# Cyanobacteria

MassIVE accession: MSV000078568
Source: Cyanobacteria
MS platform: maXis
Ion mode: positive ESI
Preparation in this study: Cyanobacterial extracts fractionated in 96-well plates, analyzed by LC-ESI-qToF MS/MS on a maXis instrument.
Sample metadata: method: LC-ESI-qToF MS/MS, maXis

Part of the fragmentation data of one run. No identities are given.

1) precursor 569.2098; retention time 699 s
idx	m/z (Th)	rel_int [%]
1	135.1201	22
2	158.9632	51
3	159.9709	26
4	219.2612	33
5	226.9513	82
6	285.2412	100
7	295.9643	23
8	311.2124	24
9	339.2907	35
10	340.2948	43
11	362.9252	32
12	430.9192	23
13	433.1942	23
14	468.1937	23
15	487.4479	22
16	498.8982	22
17	520.5941	23
18	522.5579	77
19	523.5661	32
20	549.4861	57
21	566.9032	27
22	567.5024	31

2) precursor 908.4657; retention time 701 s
idx	m/z (Th)	rel_int [%]
1	226.9492	28
2	285.2427	16
3	339.2904	22
4	362.9265	11
5	363.9335	8
6	470.2869	10
7	494.5668	26
8	495.5720	17
9	501.3444	10
10	549.4896	24
11	550.4907	8
12	631.3392	12
13	659.3630	9
14	685.3780	43
15	686.3752	12
16	751.5291	15
17	773.5236	100
18	774.5231	42
19	775.5208	12
20	904.5732	9
21	905.5663	11
22	906.6867	8

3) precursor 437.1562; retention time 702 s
idx	m/z (Th)	rel_int [%]
1	130.1589	43
2	144.0808	52
3	146.9829	40
4	176.0022	56
5	226.9645	69
6	231.0899	44
7	233.9206	43
8	239.0828	41
9	242.2808	36
10	252.8750	38
11	266.1929	37
12	294.6801	39
13	300.9640	51
14	301.2091	49
15	320.8600	42
16	339.3663	40
17	369.3051	36
18	395.3531	40
19	399.1962	53
20	434.1595	52
21	434.2737	100
22	435.2362	46

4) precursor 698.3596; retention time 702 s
idx	m/z (Th)	rel_int [%]
1	108.0503	32
2	158.9613	70
3	186.0486	41
4	214.1614	34
5	226.9511	100
6	293.0735	34
7	311.2953	76
8	312.2943	32
9	313.2867	36
10	361.1939	36
11	430.9213	45
12	441.2488	43
13	442.2400	35
14	469.2726	40
15	497.2712	33
16	498.8987	39
17	566.8862	51
18	630.3834	36
19	634.8850	39
20	664.4465	37
21	696.5387	37
22	696.6418	44

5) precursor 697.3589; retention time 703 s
idx	m/z (Th)	rel_int [%]
1	127.0336	48
2	130.1541	48
3	158.9613	70
4	202.1679	54
5	226.9506	89
6	237.1418	48
7	300.9771	54
8	311.2911	84
9	320.8860	48
10	362.9196	49
11	430.9018	54
12	469.2784	100
13	470.2775	52
14	471.2934	96
15	497.3068	57
16	581.5587	48
17	656.8535	58
18	671.4473	48
19	678.7421	48
20	693.5120	75
21	694.4927	95
22	695.4154	55

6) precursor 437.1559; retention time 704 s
idx	m/z (Th)	rel_int [%]
1	130.0860	93
2	197.9688	69
3	243.2972	69
4	252.8739	70
5	267.2290	74
6	270.9761	78
7	284.2887	46
8	298.9680	74
9	300.9599	70
10	301.1630	57
11	301.1981	67
12	420.9805	74
13	430.0225	69
14	434.2870	100
15	435.1583	67
16	435.2204	54

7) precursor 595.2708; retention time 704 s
idx	m/z (Th)	rel_int [%]
1	137.9493	25
2	202.0830	31
3	232.0917	27
4	240.1202	31
5	253.1055	37
6	265.1415	34
7	295.1852	26
8	331.1755	29
9	337.2648	26
10	339.1274	31
11	340.2973	31
12	362.9256	74
13	393.2622	31
14	472.1057	28
15	525.2852	100
16	533.4603	26
17	550.5814	30
18	578.5874	32
19	592.5022	27
20	592.8849	28
21	593.3722	42
22	593.5125	46

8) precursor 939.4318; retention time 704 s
idx	m/z (Th)	rel_int [%]
1	158.9645	24
2	226.9474	20
3	247.2361	21
4	355.9521	21
5	362.9348	33
6	408.2186	20
7	430.9071	21
8	494.5708	50
9	498.8911	23
10	498.9222	20
11	511.5748	20
12	522.5938	100
13	523.5996	32
14	523.6806	20
15	645.2626	23
16	659.3589	21
17	683.4052	20
18	774.5357	20
19	799.5347	40
20	800.5404	41
21	801.5276	25
22	851.5375	23

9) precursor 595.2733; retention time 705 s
idx	m/z (Th)	rel_int [%]
1	93.0676	26
2	150.1306	33
3	158.9655	30
4	200.9589	26
5	226.9518	43
6	287.2501	32
7	313.1911	27
8	325.0593	51
9	334.2243	29
10	341.2415	32
11	362.9350	29
12	405.2132	32
13	420.8787	28
14	457.8656	28
15	492.5562	32
16	525.2831	100
17	526.2858	57
18	547.2787	28
19	548.2824	28
20	563.3544	34
21	589.4986	36
22	592.3960	30

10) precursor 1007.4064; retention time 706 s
idx	m/z (Th)	rel_int [%]
1	123.0796	7
2	148.1283	7
3	197.1941	8
4	265.9750	8
5	325.0285	8
6	347.0885	10
7	361.2349	7
8	362.9273	15
9	401.9314	7
10	469.9153	8
11	494.5742	10
12	495.3200	7
13	566.8930	11
14	574.2404	7
15	659.3594	8
16	660.3536	15
17	683.3518	9
18	939.6030	100
19	940.6030	71
20	941.6036	30
21	942.6027	15
22	1005.7357	8

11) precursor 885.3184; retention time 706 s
idx	m/z (Th)	rel_int [%]
1	165.0895	40
2	217.1034	48
3	226.9586	47
4	270.9795	57
5	329.0230	46
6	349.1675	46
7	396.2986	37
8	441.3074	53
9	455.2843	41
10	494.5681	53
11	501.2718	43
12	583.2510	100
13	584.2600	57
14	585.2472	44
15	687.5001	40
16	815.5281	70
17	816.5250	41
18	882.5071	80
19	882.5833	41
20	883.5306	58
21	883.5842	41
22	883.7919	63

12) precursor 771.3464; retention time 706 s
idx	m/z (Th)	rel_int [%]
1	158.9650	19
2	205.1609	14
3	211.2099	17
4	226.9510	100
5	230.9685	12
6	286.2325	13
7	294.9403	16
8	317.9630	11
9	362.9183	14
10	371.1077	11
11	430.9149	16
12	495.3864	13
13	497.3103	11
14	500.7596	15
15	545.2996	18
16	556.3488	13
17	634.8786	13
18	669.3507	12
19	717.6667	11
20	767.5114	15
21	767.5718	14
22	769.4484	14
